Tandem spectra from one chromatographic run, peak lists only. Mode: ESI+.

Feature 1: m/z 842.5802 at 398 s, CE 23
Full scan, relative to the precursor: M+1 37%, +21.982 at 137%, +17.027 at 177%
101.965:8 131.993:8 140.050:7 161.864:8 184.073:100 198.036:6 202.077:36 203.086:7 253.217:7 267.808:8 332.322:9 338.719:8 353.204:7 414.069:8 582.549:91 657.582:11

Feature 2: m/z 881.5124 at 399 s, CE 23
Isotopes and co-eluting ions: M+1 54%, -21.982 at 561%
184.073:1 202.078:1 283.019:1 286.990:22 287.011:1 364.833:1 441.140:1 525.192:2 532.914:1 572.282:1 577.520:1 599.289:1 604.537:1 611.256:1 620.567:1 621.569:1 835.463:1 881.513:100

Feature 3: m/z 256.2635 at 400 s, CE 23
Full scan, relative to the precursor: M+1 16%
202.078:1 256.263:100

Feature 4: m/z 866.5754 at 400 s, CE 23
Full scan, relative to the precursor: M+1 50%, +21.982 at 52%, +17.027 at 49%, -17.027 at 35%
102.128:18 122.987:14 184.073:68 202.078:42 237.187:17 283.019:96 284.023:17 332.323:25 434.774:13 505.616:14 523.533:14 589.516:14 606.548:100 779.464:68 808.519:17 866.582:79

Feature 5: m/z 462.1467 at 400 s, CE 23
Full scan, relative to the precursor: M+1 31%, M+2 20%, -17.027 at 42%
155.115:26 202.078:100 269.338:23 289.997:25 407.680:30

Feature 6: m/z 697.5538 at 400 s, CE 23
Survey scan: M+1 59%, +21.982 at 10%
184.073:100 697.554:22

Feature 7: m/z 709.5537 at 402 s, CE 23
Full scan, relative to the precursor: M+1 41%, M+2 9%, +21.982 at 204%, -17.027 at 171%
184.073:100 709.554:20

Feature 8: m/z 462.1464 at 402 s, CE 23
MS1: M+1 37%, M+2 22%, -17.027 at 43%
81.969:86 90.071:76 156.192:90 171.106:100 272.756:83 297.177:96 428.783:94

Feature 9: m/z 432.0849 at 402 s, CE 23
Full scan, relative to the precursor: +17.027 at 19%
73.047:10 91.057:12 92.057:3 93.054:3 149.045:5 150.044:2 151.042:2 167.056:6 168.054:3 169.052:3 342.018:5 343.016:7 344.016:20 359.029:3 360.029:21 361.026:43 362.027:100 363.024:3 432.087:83

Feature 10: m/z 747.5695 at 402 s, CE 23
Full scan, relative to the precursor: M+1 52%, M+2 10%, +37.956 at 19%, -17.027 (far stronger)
184.073:100 202.078:2 563.504:6 747.570:21

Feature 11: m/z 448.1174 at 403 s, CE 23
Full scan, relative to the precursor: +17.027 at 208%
73.047:15 74.046:4 91.057:13 93.054:3 149.045:6 150.044:3 151.042:4 167.056:6 168.056:3 169.053:3 202.078:6 225.061:2 226.044:3 342.019:7 343.016:13 344.016:26 359.029:6 360.029:26 361.026:48 362.026:100 363.025:3 432.087:41

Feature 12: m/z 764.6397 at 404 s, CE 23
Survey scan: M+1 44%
184.073:4 202.078:1 482.383:1 500.395:5 579.527:2 581.452:1 623.496:1 705.446:2 764.640:100

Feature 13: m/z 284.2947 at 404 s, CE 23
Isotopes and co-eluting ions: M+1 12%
284.295:100

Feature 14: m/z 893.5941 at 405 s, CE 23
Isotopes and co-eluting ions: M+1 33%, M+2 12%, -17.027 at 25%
184.074:36 188.224:23 283.019:25 415.975:25 464.225:25 506.991:23 616.538:92 633.571:100 757.549:36

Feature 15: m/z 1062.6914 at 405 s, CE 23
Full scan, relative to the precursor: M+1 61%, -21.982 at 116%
1062.691:100

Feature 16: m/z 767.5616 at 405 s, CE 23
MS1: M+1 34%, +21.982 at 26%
184.073:8 582.550:100 583.554:3

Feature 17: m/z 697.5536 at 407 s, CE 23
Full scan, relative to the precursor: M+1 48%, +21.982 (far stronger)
84.949:3 92.000:3 102.128:4 151.954:3 184.073:60 185.077:5 215.207:3 239.095:4 252.268:6 264.269:100 282.280:7 312.168:3 312.193:4 490.500:6 502.499:27 504.515:7 520.509:71 557.855:4 559.472:27 643.214:3 682.561:53

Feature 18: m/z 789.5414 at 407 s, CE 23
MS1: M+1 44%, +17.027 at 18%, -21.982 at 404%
120.966:2 184.073:18 185.077:3 207.998:100 582.550:25 604.533:15 702.509:11 789.537:38

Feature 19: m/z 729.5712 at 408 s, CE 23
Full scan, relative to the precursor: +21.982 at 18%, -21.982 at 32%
184.073:100 711.561:48

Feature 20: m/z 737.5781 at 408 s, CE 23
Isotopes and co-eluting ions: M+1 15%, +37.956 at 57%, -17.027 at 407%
184.073:100 185.077:23 186.078:11 554.491:6 597.487:4 678.483:21 737.570:36

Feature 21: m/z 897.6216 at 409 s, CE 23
283.019:100 327.290:3 615.534:19 637.516:45 638.518:3 655.528:2

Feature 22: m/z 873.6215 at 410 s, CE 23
283.019:100 591.535:21 613.516:10 631.527:2

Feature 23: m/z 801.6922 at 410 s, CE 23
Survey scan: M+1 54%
184.073:100 185.078:5 207.998:40 223.191:4 223.973:6 230.878:4 234.264:4 339.024:4 340.292:4 466.159:4 511.372:4 520.509:9 594.551:9 616.537:41 619.469:6 682.562:15 714.445:9 743.465:6 756.489:4 765.786:4 769.587:10

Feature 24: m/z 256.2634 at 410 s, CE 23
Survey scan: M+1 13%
256.187:1 256.263:100

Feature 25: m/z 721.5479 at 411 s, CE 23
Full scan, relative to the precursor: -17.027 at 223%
184.073:100 185.077:21 186.078:14 721.548:21

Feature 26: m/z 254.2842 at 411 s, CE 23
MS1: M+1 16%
83.086:1 254.284:100

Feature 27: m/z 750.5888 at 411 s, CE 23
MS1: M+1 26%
184.073:100 185.077:13 609.487:3 750.588:23

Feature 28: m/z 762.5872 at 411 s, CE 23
184.073:39 185.077:4 577.518:100 578.522:7 762.586:9

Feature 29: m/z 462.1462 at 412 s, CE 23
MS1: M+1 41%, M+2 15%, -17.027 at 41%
53.043:94 60.996:88 92.108:98 269.875:90 436.114:100

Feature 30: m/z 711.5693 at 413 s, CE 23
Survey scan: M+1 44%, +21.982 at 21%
184.073:100 711.567:31

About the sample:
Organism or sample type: Homo sapiens
Mass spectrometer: Thermo Orbitrap Exploris 240
Treatment: HCMV infection (TB40/E-GFP)
Strain: HFF-hTERT fibroblasts
Time: 72 hours post infection
Material: cultured fibroblast cells
Sample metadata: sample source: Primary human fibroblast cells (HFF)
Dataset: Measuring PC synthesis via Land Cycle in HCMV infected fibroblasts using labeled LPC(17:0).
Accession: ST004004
